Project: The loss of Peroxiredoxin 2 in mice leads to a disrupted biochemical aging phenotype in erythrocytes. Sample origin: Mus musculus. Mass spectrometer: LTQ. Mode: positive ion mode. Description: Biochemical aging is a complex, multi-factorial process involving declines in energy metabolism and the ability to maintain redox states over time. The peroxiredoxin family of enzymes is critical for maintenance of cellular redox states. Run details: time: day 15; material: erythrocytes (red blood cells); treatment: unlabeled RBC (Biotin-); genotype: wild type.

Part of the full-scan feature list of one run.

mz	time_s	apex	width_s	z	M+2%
136.3	37	2.1e4	8	-	-
938.4	37	6.5e3	2	-	-
298.2	37	6.3e4	4	-	-
430.8	37	2.9e4	5	1	-
802.5	37	2.6e4	3	1	-
870.5	37	2.1e4	2	-	-
127.1	37	1.8e4	7	-	-
672.8	37	7.8e3	4	-	-
335.2	37	7.7e3	4	-	-
458.8	37	6.6e3	2	-	-
734.6	37	4.5e4	5	1	-
818.5	37	4.4e4	4	1	-
362.7	37	4.1e4	5	-	-
650.6	37	3.9e4	4	-	-
598.0	37	1.5e4	3	-	-
599.7	37	1.4e4	5	-	-
515.8	37	1.2e4	4	-	-
988.4	37	1.0e4	2	-	-
640.8	37	9.8e3	3	-	-
212.1	37	6.9e3	2	-	-
417.4	38	5.8e4	5	-	-
902.4	38	5.1e4	2	1	-
580.6	38	3.3e4	3	1	-
732.4	38	3.3e4	3	1	-
934.4	38	2.2e4	2	-	-
786.5	38	1.7e4	2	-	-
919.5	38	1.7e4	2	1	-
970.4	38	1.5e4	2	-	-
724.8	38	1.4e4	3	-	-
448.8	38	1.3e4	5	-	-
986.4	38	1.3e4	3	1	-
140.1	38	1.0e4	5	-	-
810.7	38	8.3e3	3	-	-
578.6	38	6.6e4	3	1	-
834.5	38	5.6e4	3	1	-
496.7	38	5.3e4	3	-	-
866.4	38	4.9e4	2	-	-
798.4	38	4.5e4	3	-	-
716.5	38	4.3e4	2	-	-
648.5	38	4.1e4	3	1	-
616.6	38	4.0e4	3	-	-
396.8	38	3.8e4	3	1	-
800.5	38	3.4e4	2	-	-
662.4	38	3.2e4	3	1	-
428.7	38	3.1e4	3	-	-
768.5	38	2.9e4	3	-	-
596.5	38	2.6e4	2	-	-
836.4	38	2.4e4	3	-	-
746.5	38	2.2e4	2	-	-
718.6	38	2.2e4	5	-	-
814.5	38	2.1e4	2	-	-
498.7	38	2.0e4	5	-	-
292.9	38	1.4e4	4	-	-
830.3	38	1.4e4	2	-	-
876.6	38	1.4e4	2	-	-
639.5	38	1.4e4	2	-	-
859.6	38	1.3e4	2	1	-
936.4	38	1.3e4	3	-	-
742.6	38	1.3e4	2	-	-
374.7	38	1.3e4	4	-	-
444.6	38	1.2e4	2	-	-
758.0	38	1.2e4	3	-	-
589.7	38	1.2e4	4	-	-
952.4	38	1.1e4	2	-	-
893.7	38	8.0e3	2	-	-
516.7	38	8.0e3	5	-	-
850.4	38	5.7e4	2	-	-
276.9	38	5.1e4	3	-	-
632.6	38	4.7e4	3	-	-
564.6	38	4.6e4	3	1	-
290.8	38	4.5e4	3	-	-
730.4	38	4.2e4	3	1	-
700.5	38	3.7e4	4	1	27
360.8	38	3.0e4	4	-	-
882.3	38	3.0e4	2	-	-
442.6	38	2.9e4	3	-	-
664.5	38	2.8e4	3	1	-
886.5	38	2.8e4	3	1	-
512.6	38	2.7e4	4	-	-
594.6	38	2.7e4	3	1	-
868.5	38	2.5e4	2	-	-
600.7	38	2.4e4	4	1	-
740.5	38	2.3e4	2	-	-
852.5	38	2.2e4	3	1	-
526.6	38	2.1e4	2	-	-
680.5	38	2.0e4	2	-	-
867.7	38	1.9e4	2	-	-
816.4	38	1.9e4	2	-	-
229.2	38	1.9e4	2	-	-
748.6	38	1.9e4	3	-	-
791.7	38	1.8e4	2	-	-
808.5	38	1.8e4	2	-	-
792.6	38	1.8e4	2	1	-
566.7	38	1.7e4	5	-	-
707.5	38	1.7e4	2	-	-
764.5	38	1.5e4	3	-	-
840.5	38	1.4e4	2	-	-
885.7	38	1.4e4	2	-	-
690.7	38	1.3e4	2	-	-
833.7	38	1.3e4	2	-	-
